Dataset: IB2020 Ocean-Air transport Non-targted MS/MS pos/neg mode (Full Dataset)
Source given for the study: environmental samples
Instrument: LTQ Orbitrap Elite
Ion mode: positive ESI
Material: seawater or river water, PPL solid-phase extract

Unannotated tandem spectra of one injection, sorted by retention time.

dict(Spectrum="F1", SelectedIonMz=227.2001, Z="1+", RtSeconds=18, mass=np.array([52.0401, 67.9718, 70.0454, 79.0379, 79.8883, 100.1111, 146.0776, 177.0172, 199.0737, 199.1100, 209.1638, 227.1989]), RelativeIntensity=np.array([1, 1, 1, 1, 1, 2, 1, 1, 2, 2, 6, 100]))

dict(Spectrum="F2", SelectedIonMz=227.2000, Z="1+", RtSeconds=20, mass=np.array([63.9486, 64.9186, 70.0352, 96.9403, 100.1115, 163.9053, 167.0577, 199.0759, 199.1111, 209.1637, 227.2006]), RelativeIntensity=np.array([1, 1, 1, 1, 3, 1, 1, 2, 2, 6, 100]))

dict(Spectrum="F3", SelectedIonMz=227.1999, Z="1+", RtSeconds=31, mass=np.array([98.9711, 100.1114, 106.8517, 145.9541, 154.1012, 181.0848, 199.1103, 209.1626, 227.1990]), RelativeIntensity=np.array([2, 3, 1, 1, 1, 1, 1, 6, 100]))

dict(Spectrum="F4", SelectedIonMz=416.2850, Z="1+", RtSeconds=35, mass=np.array([57.9354, 62.0840, 71.9592, 80.9471, 82.9442, 123.9964, 138.8938, 138.9063, 145.8481, 180.8947, 181.0038, 196.8653, 309.1735]), RelativeIntensity=np.array([6, 7, 8, 100, 30, 14, 7, 17, 7, 13, 7, 10, 7]))

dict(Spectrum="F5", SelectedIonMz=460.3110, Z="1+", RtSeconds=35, mass=np.array([50.9915, 61.9674, 79.9067, 80.9470, 82.9440, 96.9208, 112.8947, 128.0351, 156.8781, 164.9189, 166.9139, 210.9811, 222.8770, 224.8739, 282.8325, 284.8281, 341.0186, 366.9860]), RelativeIntensity=np.array([5, 5, 5, 30, 6, 11, 10, 6, 5, 87, 9, 5, 59, 100, 43, 18, 6, 5]))

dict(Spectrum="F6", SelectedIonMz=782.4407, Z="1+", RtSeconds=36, mass=np.array([80.9471, 82.9443, 196.8640, 198.8608, 200.8575, 254.8222, 256.8192, 258.8161, 272.8698, 298.8838, 312.7808, 314.7772, 316.7745, 370.7399, 372.7358, 374.7315, 430.6955, 432.6902]), RelativeIntensity=np.array([28, 9, 26, 26, 6, 57, 100, 39, 9, 8, 13, 35, 17, 10, 29, 24, 9, 13]))

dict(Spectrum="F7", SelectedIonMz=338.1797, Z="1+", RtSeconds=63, mass=np.array([74.0593, 98.0593, 102.0542, 116.0697, 118.0854, 130.0853, 142.0853, 144.1010, 160.0957, 174.1116, 204.1215, 270.1328, 274.1270, 288.1422, 306.1527, 320.1203, 320.1682, 338.1832]), RelativeIntensity=np.array([8, 9, 5, 5, 30, 18, 9, 11, 100, 6, 9, 6, 6, 19, 100, 5, 15, 88]))

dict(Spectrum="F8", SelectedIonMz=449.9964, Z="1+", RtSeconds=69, mass=np.array([59.0598, 188.0687, 220.0415, 221.0492, 231.0959, 264.0310, 265.0387, 449.9972]), RelativeIntensity=np.array([21, 5, 6, 56, 6, 6, 100, 20]))

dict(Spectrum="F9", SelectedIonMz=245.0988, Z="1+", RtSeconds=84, mass=np.array([70.0649, 111.0440, 112.0863, 146.0806, 171.1152, 173.0941, 185.0586, 185.0958, 187.0578, 199.0867, 199.1107, 203.1055, 217.0981, 217.1225, 227.1040, 227.1432, 228.1223, 245.0976]), RelativeIntensity=np.array([1, 1, 1, 2, 1, 1, 1, 1, 1, 1, 1, 1, 1, 1, 1, 1, 1, 100]))

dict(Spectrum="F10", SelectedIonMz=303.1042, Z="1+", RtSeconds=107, mass=np.array([102.0902, 130.0848, 173.0940, 201.0902, 241.0590, 243.1338, 254.1108, 259.1056, 271.0718, 271.1281, 275.1025, 285.0505, 285.0833, 285.1192, 285.1461, 285.1831, 286.1042, 303.1013]), RelativeIntensity=np.array([1, 1, 1, 1, 1, 1, 1, 1, 1, 1, 1, 1, 1, 1, 1, 1, 1, 100]))

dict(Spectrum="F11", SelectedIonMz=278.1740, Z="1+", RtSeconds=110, mass=np.array([102.0909, 196.0964, 232.0963, 246.1324, 250.1067, 260.0907, 260.1176, 278.1732]), RelativeIntensity=np.array([1, 1, 1, 2, 1, 5, 5, 100]))

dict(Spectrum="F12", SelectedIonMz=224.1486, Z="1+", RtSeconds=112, mass=np.array([56.0403, 164.0693, 164.1061, 174.0901, 178.0854, 178.1208, 180.1008, 182.0798, 188.1057, 192.0640, 192.0997, 196.0592, 196.0954, 206.0433, 206.0785, 206.0949, 206.1151, 206.1532]), RelativeIntensity=np.array([19, 40, 99, 24, 37, 15, 26, 16, 18, 49, 33, 18, 36, 28, 83, 13, 100, 17]))

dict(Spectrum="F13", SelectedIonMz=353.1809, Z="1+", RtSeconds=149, mass=np.array([220.0938, 275.1028, 289.1180, 291.1328, 292.0803, 293.1098, 303.0950, 307.0909, 307.1260, 317.1087, 321.1052, 321.1422, 325.1851, 335.0838, 335.1207, 335.1591, 336.1045, 336.1420]), RelativeIntensity=np.array([8, 9, 9, 8, 20, 18, 8, 13, 24, 13, 32, 14, 42, 21, 100, 42, 12, 7]))

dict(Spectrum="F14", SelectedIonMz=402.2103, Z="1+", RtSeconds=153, mass=np.array([55.9072, 55.9164, 65.0526, 87.0486, 100.0941, 120.0796, 140.1718, 171.0215, 180.1007, 189.9092, 190.7818, 198.9853, 242.7456, 340.1776, 370.1386, 384.1504]), RelativeIntensity=np.array([13, 13, 13, 13, 14, 41, 13, 15, 100, 14, 14, 14, 13, 14, 26, 47]))

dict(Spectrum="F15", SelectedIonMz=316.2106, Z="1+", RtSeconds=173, mass=np.array([102.0905, 123.1160, 128.1062, 184.1684, 242.1368]), RelativeIntensity=np.array([100, 28, 5, 5, 5]))

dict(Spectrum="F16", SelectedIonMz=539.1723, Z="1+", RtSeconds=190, mass=np.array([59.9080, 59.9137, 59.9180, 60.0190, 160.0959, 320.1665, 352.1942, 363.1586, 393.2068, 407.1860, 419.2212, 503.1584, 521.2127, 539.1680]), RelativeIntensity=np.array([5, 1, 1, 1, 2, 1, 1, 1, 3, 2, 2, 1, 1, 100]))

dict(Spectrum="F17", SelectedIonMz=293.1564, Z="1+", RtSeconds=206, mass=np.array([105.0328, 171.1199, 172.1233, 275.1456, 293.1559]), RelativeIntensity=np.array([4, 87, 6, 5, 100]))

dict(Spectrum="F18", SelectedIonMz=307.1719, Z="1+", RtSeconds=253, mass=np.array([185.1354, 186.1388, 307.1714]), RelativeIntensity=np.array([100, 7, 87]))

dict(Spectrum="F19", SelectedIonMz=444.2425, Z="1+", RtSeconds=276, mass=np.array([55.9218, 58.8906, 67.0474, 67.9747, 80.0608, 103.0382, 113.0137, 114.0624, 131.0692, 293.1096, 295.1064, 333.0068, 333.3868, 361.9095, 383.1636, 402.2657, 402.3188]), RelativeIntensity=np.array([32, 35, 31, 33, 32, 64, 44, 34, 100, 43, 34, 36, 34, 36, 34, 41, 36]))

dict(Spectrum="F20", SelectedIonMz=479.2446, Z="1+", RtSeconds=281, mass=np.array([451.2126]), RelativeIntensity=np.array([100]))

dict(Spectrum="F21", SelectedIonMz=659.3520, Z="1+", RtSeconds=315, mass=np.array([55.9311, 56.9904, 70.8947, 100.0468, 122.0446, 176.1058, 182.7761, 196.9787, 206.1160, 234.1095, 256.8871, 277.1538, 349.1814, 453.9604, 460.4646, 585.3492, 641.2769, 659.3544]), RelativeIntensity=np.array([2, 2, 2, 2, 2, 21, 2, 2, 3, 3, 2, 2, 4, 2, 2, 23, 2, 100]))

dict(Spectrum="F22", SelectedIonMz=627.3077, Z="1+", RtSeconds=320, mass=np.array([626.3036, 626.3982, 626.4322, 626.4869, 626.5494, 627.3058, 627.3923, 627.4341, 627.4899]), RelativeIntensity=np.array([100, 2, 2, 1, 1, 100, 2, 2, 1]))

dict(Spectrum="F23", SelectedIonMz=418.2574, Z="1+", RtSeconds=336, mass=np.array([344.2197, 418.2556]), RelativeIntensity=np.array([42, 100]))

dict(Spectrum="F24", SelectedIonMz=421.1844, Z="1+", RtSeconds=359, mass=np.array([60.9619, 71.9748, 72.9167, 88.0632, 107.8869, 121.8752, 134.1299, 163.0757, 203.8612, 296.1555, 316.2766, 333.1297, 340.6888, 348.1117, 377.1550, 389.2043, 407.9953, 421.1900]), RelativeIntensity=np.array([4, 4, 4, 5, 5, 4, 5, 5, 5, 5, 5, 5, 4, 5, 11, 9, 9, 100]))

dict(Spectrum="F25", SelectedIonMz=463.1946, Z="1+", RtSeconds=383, mass=np.array([135.1163, 149.8605, 165.9522, 192.2229, 193.8722, 235.9180, 243.1021, 254.0115, 321.0443, 324.0932, 338.2561, 344.0848, 387.1783, 419.1602, 419.2053, 431.1703, 445.1811, 445.2766]), RelativeIntensity=np.array([45, 25, 25, 26, 25, 24, 25, 26, 27, 29, 35, 25, 26, 100, 49, 93, 60, 63]))

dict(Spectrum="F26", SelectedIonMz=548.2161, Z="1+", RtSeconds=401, mass=np.array([96.9359, 100.9951, 123.0742, 133.0263, 160.0670, 182.1175, 224.1662, 374.1841, 489.4481, 499.1945, 548.2120]), RelativeIntensity=np.array([11, 11, 12, 11, 10, 37, 12, 10, 10, 10, 100]))

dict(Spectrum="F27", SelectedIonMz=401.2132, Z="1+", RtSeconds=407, mass=np.array([400.3554, 401.0310, 401.2124, 401.2772, 401.3062, 401.3566]), RelativeIntensity=np.array([5, 1, 100, 2, 1, 5]))

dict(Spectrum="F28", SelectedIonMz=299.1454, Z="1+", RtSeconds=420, mass=np.array([211.1112, 211.1476, 225.0898, 225.1283, 239.0696, 239.1058, 239.1430, 239.1786, 253.1212, 253.1572, 257.1167, 267.1362, 271.1297, 271.1684, 281.1177, 281.1522, 287.9975, 299.1445]), RelativeIntensity=np.array([2, 2, 2, 3, 2, 5, 4, 2, 2, 2, 2, 2, 3, 3, 2, 3, 2, 100]))

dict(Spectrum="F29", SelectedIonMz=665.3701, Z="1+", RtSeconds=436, mass=np.array([101.0325, 110.8811, 119.0841, 133.1010, 151.0744, 171.0641, 173.0402, 179.1049, 184.0717, 189.1253, 209.1154, 280.7432, 309.2183, 329.0946, 364.6810, 406.3828, 427.8275, 551.4747]), RelativeIntensity=np.array([58, 55, 74, 100, 87, 62, 57, 60, 94, 69, 58, 56, 60, 60, 55, 65, 57, 57]))

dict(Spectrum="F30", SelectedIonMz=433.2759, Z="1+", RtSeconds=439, mass=np.array([89.0588, 124.9991, 131.1167, 133.0852, 134.0883, 169.0252, 199.1800, 313.1414, 321.1177, 327.1571, 341.1354, 355.1512, 373.1255, 373.1619, 389.1897, 401.1559, 415.1640, 415.2069]), RelativeIntensity=np.array([66, 96, 38, 100, 41, 55, 48, 41, 86, 37, 40, 37, 38, 40, 66, 91, 46, 39]))
